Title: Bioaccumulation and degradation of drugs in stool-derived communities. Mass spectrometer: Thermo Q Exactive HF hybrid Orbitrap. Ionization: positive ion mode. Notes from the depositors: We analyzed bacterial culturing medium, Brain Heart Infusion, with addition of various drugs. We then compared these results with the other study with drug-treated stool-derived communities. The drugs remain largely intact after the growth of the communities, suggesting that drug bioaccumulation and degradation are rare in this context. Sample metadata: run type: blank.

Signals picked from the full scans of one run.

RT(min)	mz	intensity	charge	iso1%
1.35	214.1494	9.6e4	-	-
1.35	186.1852	7.9e4	-	-
1.35	95.9738	7.7e4	-	-
1.35	201.9990	6.4e4	-	-
1.35	88.0510	6.2e4	-	-
1.35	197.1672	5.9e4	-	-
1.35	179.1278	5.4e4	-	-
1.35	191.1277	5.2e4	-	-
1.35	143.1260	5.2e4	-	-
1.35	102.1469	5.2e4	-	-
1.35	254.1610	5.0e4	-	-
1.35	196.1801	1.5e5	-	-
1.35	87.0921	7.9e4	-	-
1.35	293.1960	5.9e4	-	-
1.35	178.0354	5.3e4	-	-
1.35	127.0503	4.8e4	-	-
1.36	174.9569	6.5e4	-	-
1.36	345.8476	5.7e4	-	-
1.36	168.9195	4.4e4	-	-
1.37	308.8578	1.2e5	-	-
1.37	282.9104	6.4e4	-	-
1.37	207.1591	5.5e4	-	-
1.37	325.2010	4.4e4	-	-
1.37	213.2140	3.8e4	-	-
1.37	282.2064	1.0e5	-	-
1.37	199.0802	8.8e4	-	-
1.37	182.0222	6.3e4	-	-
1.37	395.7955	4.7e4	-	-
1.37	197.0645	4.4e4	-	-
1.38	289.1994	1.1e5	-	-
1.38	133.0609	7.0e4	-	-
1.38	175.0826	6.5e4	-	-
1.38	169.1223	6.3e4	-	-
1.38	145.0721	5.8e4	-	-
1.39	144.1383	1.4e5	-	-
1.39	99.0138	8.4e4	-	-
1.39	282.2791	7.7e4	-	-
1.39	380.3371	7.6e4	-	-
1.39	60.0442	6.7e4	-	-
1.39	169.0858	3.6e4	-	-
1.39	304.9165	6.5e4	-	-
1.39	173.9961	5.4e4	-	-
1.39	173.0008	4.1e4	-	-
1.39	213.1597	4.1e4	-	-
1.40	215.9799	1.1e5	-	-
1.40	183.0315	9.5e4	-	-
1.40	152.0819	6.6e4	-	-
1.40	171.9930	5.9e4	-	-
1.40	173.9599	5.2e4	-	-
1.40	242.0221	5.2e4	-	-
1.41	179.1430	9.7e4	-	-
1.41	241.0019	9.7e4	-	-
1.41	232.0267	6.4e4	-	-
1.41	139.0754	5.1e4	-	-
1.41	105.0338	4.1e4	-	-
1.42	338.3417	5.3e5	-	-
1.42	101.0793	1.2e5	-	-
1.42	232.9887	9.8e4	-	-
1.42	229.1991	5.4e4	-	-
1.42	256.2635	4.5e4	-	-
1.42	230.2479	4.4e4	-	-
1.42	206.0668	4.0e4	-	-
1.42	191.9622	4.1e5	-	-
1.42	193.9592	1.4e5	-	-
1.42	126.0914	5.7e4	-	-
1.42	182.9620	5.6e4	-	-
1.42	95.9738	5.6e4	-	-
1.43	159.1573	8.5e4	-	-
1.43	388.3420	6.0e4	-	-
1.43	101.1076	5.8e4	-	-
1.43	238.1801	5.5e4	-	-
1.43	198.1335	5.3e4	-	-
1.43	177.1485	4.0e4	-	-
1.44	98.9845	9.4e4	-	-
1.44	124.0941	8.9e4	-	-
1.44	111.9847	7.3e4	-	-
1.44	243.0175	6.3e4	-	-
1.44	199.1442	4.4e4	-	-
1.44	559.5175	3.5e4	-	-
1.44	406.3292	7.2e4	-	-
1.44	393.2200	6.8e4	-	-
1.44	280.1625	6.2e4	-	-
1.44	235.1188	6.2e4	-	-
1.44	99.5125	6.2e4	-	-
1.45	141.0910	6.4e4	-	-
1.45	180.1019	5.4e4	-	-
1.45	332.8931	5.3e4	-	-
1.45	178.1227	4.4e4	-	-
1.45	185.0922	4.4e4	-	-
1.46	262.1803	8.7e4	-	-
1.46	429.4050	7.2e4	-	-
1.46	183.1492	5.2e4	-	-
1.46	227.2006	5.1e4	-	-
1.46	193.1084	1.5e5	-	-
1.46	137.0710	6.7e4	-	-
1.46	254.1399	6.1e4	-	-
1.46	139.1118	4.6e4	-	-
1.46	178.0354	4.4e4	-	-
1.46	198.2362	3.8e4	-	-
1.47	384.3472	5.9e5	-	-
1.47	168.1383	7.4e4	-	-
1.47	152.1070	5.9e4	-	-
1.47	169.0972	5.7e4	-	-
1.47	132.0740	5.7e4	-	-
1.47	105.0701	5.5e4	-	-
1.47	482.4052	5.3e4	-	-
1.47	253.1800	5.2e4	-	-
1.47	112.1123	4.8e4	-	-
1.48	99.0920	6.5e4	-	-
1.48	207.0875	5.5e4	-	-
1.48	165.1135	2.4e5	-	-
1.48	339.3452	1.4e5	-	-
1.48	198.1490	8.9e4	-	-
1.48	79.0230	8.9e4	-	-
1.48	197.1673	5.7e4	-	-
1.48	140.0706	5.0e4	-	-
1.49	142.0863	1.2e5	-	-
1.49	117.0660	1.0e5	-	-
1.49	244.1908	9.5e4	-	-
1.49	433.2413	6.1e4	-	-
1.49	330.1700	5.0e4	-	-
1.50	129.0660	1.7e5	-	-
1.50	212.1645	1.6e5	-	-
1.50	385.2454	1.3e5	-	-
1.50	139.0501	1.0e5	-	-
1.50	311.1851	6.4e4	-	-
1.50	408.3680	6.1e4	-	-
1.50	293.1959	5.4e4	-	-
1.51	121.0843	6.7e4	-	-
1.51	196.2222	5.9e4	-	-
1.51	168.9194	5.1e4	-	-
1.51	249.2062	4.5e4	-	-
1.52	438.3788	8.7e4	-	-
1.52	221.1535	5.6e4	-	-
1.52	196.0480	5.2e4	-	-
1.52	336.3262	5.2e4	-	-
1.52	155.1179	4.9e4	-	-
1.53	77.0394	1.3e5	-	-
1.53	309.2272	8.7e4	-	-
1.53	351.2352	6.9e4	-	-
1.53	112.0508	6.3e4	-	-
1.53	184.1809	6.1e4	-	-
1.53	161.1172	5.3e4	-	-
1.53	173.9599	4.8e4	-	-
1.53	330.2639	9.1e4	-	-
1.53	394.3527	8.3e4	-	-
1.53	271.1665	8.2e4	-	-
1.53	196.1844	7.6e4	-	-
1.53	101.1076	5.8e4	-	-
1.53	224.9884	5.4e4	-	-
1.53	195.0877	4.9e4	-	-
1.53	155.9854	4.2e4	-	-
1.53	210.1700	3.9e4	-	-
1.54	169.1223	8.0e4	-	-
1.54	209.1536	8.0e4	-	-
1.54	196.1174	7.8e4	-	-
1.54	282.9106	6.6e4	-	-
1.54	145.1224	5.6e4	-	-
1.54	111.9846	5.1e4	-	-
1.54	256.2635	4.7e4	-	-
1.55	79.0228	7.6e4	-	-
1.55	156.1019	5.4e4	-	-
1.55	134.1062	5.3e4	-	-
1.55	146.0601	4.6e4	-	-
1.55	664.4567	1.0e5	-	-
1.55	386.8741	7.2e4	-	-
1.55	141.0659	6.7e4	-	-
1.55	151.0865	5.2e4	-	-
1.55	327.0777	4.4e4	-	-
1.55	190.9783	4.1e4	-	-
1.56	249.1346	1.9e5	-	-
1.56	77.0395	1.2e5	-	-
1.56	95.0495	7.9e4	-	-
1.56	226.1801	7.5e4	-	-
1.56	188.1282	6.5e4	-	-
1.56	424.3632	5.8e4	-	-
1.56	229.1991	5.2e4	-	-
1.56	127.0502	5.2e4	-	-
1.56	181.1223	5.1e4	-	-
1.56	199.1442	5.1e4	-	-
1.56	230.1750	4.7e4	-	-
1.56	112.1122	4.4e4	-	-
1.57	242.2842	2.3e5	-	-
1.57	202.9750	1.2e5	-	-
1.57	250.9726	1.2e5	-	-
1.57	208.1274	1.1e5	-	-
1.57	593.5976	1.0e5	-	-
1.57	214.1065	9.4e4	-	-
1.57	294.2064	9.2e4	-	-
1.57	203.1261	8.8e4	-	-
1.57	170.0964	8.3e4	-	-
1.57	272.1503	7.3e4	-	-
1.57	256.1754	7.2e4	-	-
1.57	345.8476	5.8e4	-	-
1.57	190.1225	5.2e4	-	-
1.57	319.8885	4.7e4	-	-
1.57	139.0753	4.3e4	-	-
1.57	171.1380	1.1e5	-	-
1.57	196.2192	9.0e4	-	-
1.57	197.1673	7.0e4	-	-
1.57	221.1534	5.7e4	-	-
1.57	117.0741	5.2e4	-	-
1.57	331.9169	5.1e4	-	-
1.58	183.0313	1.2e5	-	-
1.58	139.0501	1.2e5	-	-
1.58	112.0759	8.8e4	-	-
1.58	300.2016	8.0e4	-	-
1.58	222.0163	7.3e4	-	-
1.58	137.0710	7.1e4	-	-
1.58	159.1209	6.9e4	-	-
1.58	190.0975	6.4e4	-	-
1.58	242.0221	6.4e4	-	-
1.58	213.1597	5.7e4	-	-
1.58	172.0968	5.6e4	-	-
1.58	132.1301	5.6e4	-	-
1.59	182.0812	1.3e5	-	-
1.59	291.8846	6.7e4	-	-
1.59	137.9983	6.2e4	-	-
1.60	101.0793	7.6e4	-	-
1.60	322.8836	5.8e4	-	-
1.60	196.1797	1.3e5	-	-
1.60	148.0869	6.7e4	-	-
1.61	214.0801	1.7e5	-	-
1.61	94.0655	1.5e5	-	-
1.61	168.1231	1.0e5	-	-
1.61	99.5125	7.4e4	-	-
1.61	251.1278	7.4e4	-	-
1.61	73.0653	7.2e4	-	-
1.61	141.1022	6.9e4	-	-
1.61	211.1328	6.8e4	-	-
1.61	295.8706	5.9e4	-	-
1.61	131.1626	5.5e4	-	-
1.61	95.0243	5.3e4	-	-
1.61	293.1957	5.3e4	-	-
1.62	139.0502	1.3e5	-	-
1.62	130.1227	1.1e5	-	-
1.62	235.1539	9.7e4	-	-
1.62	208.1697	4.9e4	-	-
1.62	158.9489	4.6e4	-	-
1.62	196.2213	7.4e4	-	-
1.62	196.1558	6.7e4	-	-
1.62	186.1851	6.1e4	-	-
1.62	196.1872	5.4e4	-	-
1.62	232.9887	5.1e4	-	-
1.63	125.0821	1.8e5	-	-
1.63	189.1134	8.7e4	-	-
1.63	344.2279	7.8e4	-	-
1.63	173.9598	5.6e4	-	-
1.64	396.9027	2.2e5	-	-
1.64	287.9801	1.1e5	-	-
1.64	126.1366	8.4e4	-	-
1.64	197.0009	8.0e4	-	-
1.64	173.0007	7.9e4	-	-
1.64	133.0608	7.3e4	-	-
1.64	220.1775	6.1e4	-	-
1.64	153.0911	5.1e4	-	-
1.64	148.0968	3.8e5	-	-
1.64	98.0716	2.8e5	-	-
1.64	196.1182	9.3e4	-	-
1.64	316.8912	8.4e4	-	-
1.64	201.9990	6.6e4	-	-
1.64	111.0806	6.6e4	-	-
1.64	139.0754	6.5e4	-	-
1.64	394.3526	6.0e4	-	-
1.65	110.5220	2.9e5	-	-
1.65	77.0394	1.3e5	-	-
1.65	182.9397	1.3e5	-	-
1.65	214.0339	1.3e5	-	-
1.65	89.0713	8.8e4	-	-
1.65	99.0132	8.5e4	-	-
1.65	160.9727	8.5e4	-	-
1.65	140.0706	7.1e4	-	-
1.66	182.9947	2.1e5	-	-
1.66	182.9927	1.9e5	-	-
1.66	231.1234	1.4e5	-	-
1.66	354.9321	1.2e5	-	-
1.66	214.0690	8.9e4	-	-
1.66	171.9930	8.2e4	-	-
1.66	150.1278	7.5e4	-	-
1.66	161.9696	7.5e4	-	-
1.66	536.1652	7.2e4	-	-
1.66	404.8161	7.0e4	-	-
1.66	159.1492	6.9e4	-	-
1.66	125.9724	6.8e4	-	-
1.66	108.0739	6.8e4	-	-
1.66	196.0167	6.5e4	-	-
1.66	214.9703	5.9e4	-	-
1.66	80.0210	5.6e4	-	-
1.66	366.7969	5.1e4	-	-
1.66	182.9757	2.4e5	-	-
1.66	110.0603	2.3e5	-	-
1.66	285.8935	2.2e5	-	-
1.66	152.9949	1.0e5	-	-
1.66	239.1488	9.9e4	-	-
1.66	137.9985	7.7e4	-	-
1.66	165.1023	4.3e4	-	-
1.66	132.0740	4.3e4	-	-
1.67	99.0139	1.2e5	-	-
1.67	190.0975	7.9e4	-	-
1.67	231.1703	6.9e4	-	-
1.67	201.9759	6.7e4	-	-
1.67	183.6810	6.3e4	-	-
1.67	280.1625	6.2e4	-	-
1.67	105.0338	6.1e4	-	-
1.67	263.0577	5.8e4	-	-
1.67	253.1796	5.4e4	-	-
1.67	229.1990	5.2e4	-	-
1.68	302.9158	3.4e5	-	-
1.68	329.9182	3.4e5	-	-
1.68	214.0801	1.9e5	-	-
1.68	214.1450	1.4e5	-	-
1.68	139.9987	1.3e5	-	-
1.68	290.2689	8.3e4	-	-
1.68	102.1320	7.5e4	-	-
1.68	96.9616	7.2e4	-	-
1.68	357.8234	6.8e4	-	-
1.68	156.1018	6.2e4	-	-
1.68	251.1274	5.9e4	-	-
1.68	199.1693	5.8e4	-	-
1.68	354.7692	4.5e4	-	-
1.69	182.9766	2.2e5	-	-
1.69	327.9184	2.0e5	-	-
1.69	433.8191	1.2e5	-	-
1.69	184.9892	1.1e5	-	-
1.69	184.1081	1.0e5	-	-
1.69	102.1225	1.0e5	-	-
1.69	69.0452	9.0e4	-	-
1.69	182.9729	8.9e4	-	-
1.69	363.1719	7.8e4	-	-
1.69	161.1172	7.5e4	-	-
1.69	137.0458	7.3e4	-	-
1.69	168.0655	7.3e4	-	-
1.69	112.9562	6.1e4	-	-
1.69	173.1283	6.0e4	-	-
1.69	244.1658	5.1e4	-	-
1.69	192.1594	5.6e5	-	-
1.69	303.9040	1.5e5	-	-
1.69	214.0343	1.3e5	-	-
1.69	194.0812	8.4e4	-	-
1.69	99.0443	7.1e4	-	-
1.69	291.8848	6.6e4	-	-
1.69	213.2139	6.5e4	-	-
1.69	112.0871	6.2e4	-	-
1.69	137.0710	5.7e4	-	-
1.69	170.9610	5.2e4	-	-
1.70	211.1441	1.4e5	-	-
1.70	60.0579	1.2e5	-	-
1.70	182.9981	1.1e5	-	-
1.70	87.0557	1.1e5	-	-
1.70	231.1433	8.8e4	-	-
1.70	465.7912	8.2e4	-	-
1.70	138.0550	6.7e4	-	-
1.70	181.1223	5.8e4	-	-
1.70	146.1176	5.7e4	-	-
1.70	131.1624	4.7e4	-	-
1.71	89.0601	5.5e5	-	-
1.71	110.5220	3.7e5	-	-
1.71	77.0395	2.1e5	-	-
1.71	84.0448	2.0e5	-	-
1.71	154.0862	1.8e5	-	-
1.71	230.2478	1.6e5	-	-
1.71	157.9739	1.6e5	-	-
1.71	302.3052	1.5e5	-	-
1.71	214.1054	1.3e5	-	-
1.71	159.0304	1.2e5	-	-
1.71	182.1904	9.5e4	-	-
1.71	140.1070	9.0e4	-	-
1.71	189.1134	7.9e4	-	-
1.71	235.1691	7.6e4	-	-
1.71	304.9163	7.5e4	-	-
1.71	99.0808	7.4e4	-	-
1.71	141.0903	7.4e4	-	-
1.71	201.9991	7.2e4	-	-
1.71	155.9937	6.7e4	-	-
1.71	380.3370	6.4e4	-	-
1.71	220.1776	5.9e4	-	-
1.71	113.0600	5.9e4	-	-
1.71	118.1228	8.6e5	-	-
1.71	109.0226	2.5e5	-	-
1.71	304.1908	1.5e5	-	-
1.71	214.0700	1.1e5	-	-
1.71	364.7983	6.2e4	-	-
1.71	196.1524	4.4e4	-	-
1.72	130.1591	4.8e5	-	-
1.72	89.5071	4.1e5	-	-
1.72	212.1182	2.0e5	-	-
1.72	99.0140	1.8e5	-	-
1.72	405.8243	1.4e5	-	-
1.72	286.8920	1.2e5	-	-
1.72	60.0813	1.2e5	-	-
1.72	158.0964	9.8e4	-	-
1.72	228.2322	9.0e4	-	-
1.72	205.0172	9.0e4	-	-
1.72	158.9723	8.3e4	-	-
1.72	304.9021	6.6e4	-	-
1.72	137.1073	5.9e4	-	-
1.72	267.1722	5.2e4	-	-
1.73	274.2741	7.3e5	1	17
1.73	149.1113	5.5e5	-	-
1.73	219.1743	4.3e5	-	-
